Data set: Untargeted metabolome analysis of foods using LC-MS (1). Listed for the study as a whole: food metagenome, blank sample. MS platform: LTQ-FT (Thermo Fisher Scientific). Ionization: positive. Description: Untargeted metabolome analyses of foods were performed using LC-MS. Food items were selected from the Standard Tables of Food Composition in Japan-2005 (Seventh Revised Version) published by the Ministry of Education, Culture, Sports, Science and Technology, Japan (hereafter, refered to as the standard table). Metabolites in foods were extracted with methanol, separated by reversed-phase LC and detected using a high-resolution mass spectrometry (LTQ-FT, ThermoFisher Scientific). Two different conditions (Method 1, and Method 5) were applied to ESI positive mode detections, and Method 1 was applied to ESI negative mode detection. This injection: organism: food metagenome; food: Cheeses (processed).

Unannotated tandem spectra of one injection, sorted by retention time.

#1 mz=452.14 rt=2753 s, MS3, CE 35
424.1357 = 100, 339.0591 = 71, 259.1943 = 36, 305.1806 = 36, 287.1386 = 19,
423.4550 = 19, 437.6754 = 16, 428.9196 = 8, 438.3457 = 7, 407.3313 = 7,
433.8098 = 6, 435.5289 = 5, 434.7415 = 5, 406.6374 = 4

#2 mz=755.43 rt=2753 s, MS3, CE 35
727.5684 = 100, 608.5003 = 84, 565.3915 = 4, 726.9641 = 4, 592.6453 = 3,
738.4598 = 1, 453.5761 = 1

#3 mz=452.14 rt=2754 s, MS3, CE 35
339.1054 = 100, 424.2002 = 80, 305.3005 = 31, 259.1939 = 28, 423.5558 = 27,
287.2071 = 21, 437.9876 = 14, 434.4161 = 10, 407.0060 = 10, 443.2319 = 10,
433.4695 = 9, 421.0917 = 8, 321.4938 = 4, 412.0061 = 4

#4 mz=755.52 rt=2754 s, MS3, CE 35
727.5638 = 100, 608.5037 = 74, 565.4688 = 10, 738.3445 = 6, 728.7284 = 5,
626.5709 = 4, 710.8496 = 3, 338.9857 = 3, 352.9746 = 2, 562.8887 = 1

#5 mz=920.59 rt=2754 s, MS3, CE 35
773.4623 = 100, 608.4268 = 92, 755.4703 = 65, 727.5268 = 45, 902.6038 = 40,
452.2495 = 34, 903.6619 = 29, 339.0979 = 20, 738.5395 = 20, 792.5367 = 16,
710.5172 = 15, 580.5905 = 15, 407.1841 = 14, 695.4949 = 13

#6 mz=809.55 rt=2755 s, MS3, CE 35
792.5676 = 100, 497.3707 = 52, 662.4933 = 30, 616.5546 = 23, 644.4680 = 20,
341.3575 = 11, 599.4874 = 11, 791.5430 = 10, 627.4541 = 10, 775.5775 = 7,
645.3414 = 6, 565.3096 = 6, 259.1031 = 5, 366.1474 = 4

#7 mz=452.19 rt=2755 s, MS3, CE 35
424.0130 = 100, 338.9219 = 66, 259.2747 = 32, 438.0164 = 15, 311.0444 = 7,
407.2413 = 7, 430.6697 = 7, 322.0778 = 7, 287.2188 = 6, 306.2215 = 5,
380.3976 = 5, 365.2247 = 5, 443.7310 = 4, 321.1992 = 4

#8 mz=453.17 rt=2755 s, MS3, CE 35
425.0340 = 100, 339.0880 = 56, 340.1643 = 46, 424.1302 = 35, 435.5023 = 24,
287.2430 = 21, 259.1483 = 19, 288.2654 = 19, 305.2427 = 16, 244.1457 = 13,
355.5893 = 12, 260.3359 = 10, 438.0299 = 8, 409.0466 = 5

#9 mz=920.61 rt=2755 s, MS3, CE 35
773.5008 = 100, 608.4616 = 78, 755.5654 = 57, 727.4603 = 47, 902.6725 = 33,
452.1453 = 32, 903.6793 = 30, 339.1077 = 27, 774.4962 = 24, 407.1125 = 22,
609.4765 = 16, 710.4886 = 15, 695.3600 = 15, 756.6103 = 14

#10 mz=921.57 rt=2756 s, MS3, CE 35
756.5736 = 100, 609.5747 = 97, 608.4921 = 88, 774.5187 = 85, 903.4492 = 79,
904.5457 = 65, 728.6011 = 47, 739.6065 = 36, 581.6138 = 34, 755.4719 = 30,
773.4917 = 29, 452.3473 = 24, 711.6467 = 23, 339.1373 = 23

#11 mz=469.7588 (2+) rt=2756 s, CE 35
452.1022 = 100, 755.4665 = 58, 608.3936 = 40, 582.4431 = 32, 313.1307 = 22,
460.8848 = 20, 339.0956 = 18, 424.1494 = 13, 304.2130 = 12, 695.6005 = 11,
322.2805 = 8, 773.6311 = 7, 453.1983 = 7, 166.0948 = 6

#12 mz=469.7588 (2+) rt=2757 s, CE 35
452.1712 = 100, 755.4471 = 49, 608.4090 = 33, 582.4317 = 32, 460.9679 = 31,
756.4461 = 28, 339.0146 = 23, 313.1678 = 17, 453.2502 = 16, 423.9243 = 16,
609.5000 = 12, 304.2203 = 11, 695.4423 = 10, 166.0886 = 10

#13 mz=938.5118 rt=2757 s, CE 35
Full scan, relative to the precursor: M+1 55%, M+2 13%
920.6231 = 100, 809.5778 = 47, 626.4348 = 20, 921.5845 = 18, 773.5278 = 16,
791.5506 = 15, 745.6240 = 8, 792.5495 = 4, 756.6066 = 4, 608.4265 = 4,
695.5573 = 4, 452.3002 = 3, 903.5748 = 3, 582.4090 = 2

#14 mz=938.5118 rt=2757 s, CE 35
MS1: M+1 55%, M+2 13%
920.6314 = 100, 921.6099 = 63, 809.6048 = 43, 810.5828 = 19, 626.4417 = 18,
773.4949 = 15, 791.5259 = 12, 792.5938 = 9, 745.6007 = 9, 774.5381 = 7,
922.6949 = 7, 627.5256 = 6, 756.5577 = 5, 452.1995 = 5

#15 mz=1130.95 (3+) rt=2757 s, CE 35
1330.5625 = 100, 1086.9321 = 59, 1387.3939 = 35, 1964.5358 = 33, 1331.3263 = 23,
1460.6449 = 22, 1988.9105 = 20, 1053.8862 = 20, 1423.1381 = 17, 1516.2660 = 13,
1081.0417 = 13, 1972.3263 = 12, 1054.8828 = 11, 1908.7802 = 11

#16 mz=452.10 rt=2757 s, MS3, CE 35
424.0192 = 100, 339.0633 = 64, 259.1920 = 33, 305.2439 = 22, 287.2006 = 20,
437.6060 = 9, 429.1047 = 9, 434.4966 = 8, 435.1487 = 8, 407.3085 = 7,
433.4033 = 7, 321.3216 = 5, 443.0359 = 4, 244.2603 = 4

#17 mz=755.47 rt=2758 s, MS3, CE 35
727.5555 = 100, 608.4533 = 78, 565.5039 = 4, 738.2672 = 2, 452.1486 = 1

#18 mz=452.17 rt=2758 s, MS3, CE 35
424.1132 = 100, 339.1019 = 98, 259.1720 = 32, 438.0235 = 31, 305.1535 = 20,
435.2448 = 10, 287.1964 = 10, 434.3362 = 8, 407.1929 = 6, 369.5277 = 6,
423.3528 = 5, 405.9814 = 3, 421.3935 = 3, 321.3586 = 3

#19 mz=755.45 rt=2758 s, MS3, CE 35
727.4913 = 100, 608.5292 = 76, 565.5054 = 5, 738.5859 = 2, 711.5184 = 2,
728.5770 = 1, 592.4915 = 1, 647.1433 = 1

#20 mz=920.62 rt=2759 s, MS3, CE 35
773.5131 = 100, 608.4546 = 70, 755.5395 = 44, 902.5477 = 39, 903.6806 = 39,
452.2786 = 38, 727.4828 = 33, 338.9646 = 24, 695.3190 = 19, 580.3818 = 18,
738.4534 = 17, 710.4945 = 15, 574.1194 = 13, 435.3220 = 12

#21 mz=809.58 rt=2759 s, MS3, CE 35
792.4977 = 100, 497.3806 = 36, 644.5397 = 23, 662.4692 = 22, 616.5018 = 14,
627.6867 = 10, 462.5419 = 9, 774.5785 = 8, 452.2972 = 8, 341.2076 = 7,
479.8307 = 6, 480.4813 = 5, 454.2935 = 4, 469.3500 = 4

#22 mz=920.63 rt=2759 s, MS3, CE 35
608.4389 = 100, 773.4760 = 75, 755.4700 = 47, 902.6617 = 31, 695.5065 = 26,
727.5422 = 26, 338.9604 = 23, 903.6395 = 20, 452.2575 = 20, 580.5731 = 18,
407.1556 = 18, 710.4981 = 16, 738.4725 = 15, 774.4928 = 14

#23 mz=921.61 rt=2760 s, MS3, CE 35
774.4921 = 100, 609.5876 = 69, 728.5384 = 66, 904.5230 = 60, 756.5588 = 57,
903.5642 = 55, 739.3869 = 41, 773.8351 = 36, 608.5241 = 30, 452.3442 = 30,
711.7439 = 25, 755.4788 = 24, 453.3719 = 23, 339.1939 = 20

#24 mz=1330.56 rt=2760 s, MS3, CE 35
1264.8232 = 100, 1200.4316 = 92, 1256.2214 = 45, 1215.5012 = 34, 1135.0388 = 27,
1058.1326 = 24, 1221.6255 = 23, 684.3495 = 18, 1265.4674 = 17, 1216.4014 = 16,
755.3868 = 14, 1151.2792 = 13, 1308.1550 = 12, 1241.9521 = 12

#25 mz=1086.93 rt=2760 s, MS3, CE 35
1048.9100 = 100, 999.8650 = 52, 496.1660 = 33, 1029.3555 = 33, 1006.7941 = 33,
969.0968 = 32, 1010.6917 = 30, 798.5831 = 29, 888.1055 = 26, 855.6294 = 26,
1053.8022 = 25, 582.6301 = 25, 532.2904 = 22, 908.8220 = 21

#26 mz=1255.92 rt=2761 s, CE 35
1223.1865 = 100, 1057.6157 = 34, 1217.0891 = 32, 1238.5728 = 8, 1208.0822 = 8,
1210.6216 = 8, 1033.6936 = 7, 1211.4824 = 7, 1143.2581 = 7, 1150.6750 = 6,
1200.4667 = 6, 1197.5950 = 6, 1138.1821 = 5, 1223.8901 = 5

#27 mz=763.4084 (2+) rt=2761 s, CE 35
1282.7933 = 100, 871.2988 = 34, 1247.6422 = 14, 244.2552 = 13, 755.1181 = 11,
341.6313 = 11, 908.4691 = 11, 655.7783 = 11, 1352.9703 = 10, 407.0209 = 10,
260.1235 = 9, 613.1607 = 8, 655.1426 = 8, 1075.9487 = 7

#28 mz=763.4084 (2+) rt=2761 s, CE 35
1282.6605 = 100, 1019.5820 = 38, 871.4952 = 26, 1283.6715 = 20, 655.4542 = 16,
507.1617 = 12, 244.1305 = 6, 1020.6983 = 6, 872.4445 = 4, 1265.6062 = 3,
479.2562 = 3, 865.5621 = 2, 690.4575 = 1, 661.6191 = 1

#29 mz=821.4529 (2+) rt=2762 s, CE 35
738.9716 = 100, 736.5277 = 65, 730.3509 = 34, 1320.6261 = 15, 905.5610 = 14,
980.7305 = 12, 725.0380 = 11, 682.4769 = 9, 737.4614 = 9, 1207.7249 = 7,
1303.6899 = 7, 654.0287 = 7, 1018.5762 = 7, 791.5650 = 7

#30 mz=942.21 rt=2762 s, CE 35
923.5414 = 100, 913.1344 = 28, 812.5842 = 27, 924.3903 = 27, 917.4938 = 17,
888.9627 = 14, 811.5068 = 13, 909.4717 = 12, 884.8659 = 11, 794.0790 = 9,
734.4222 = 9, 813.5343 = 7, 794.6920 = 7, 906.6422 = 7
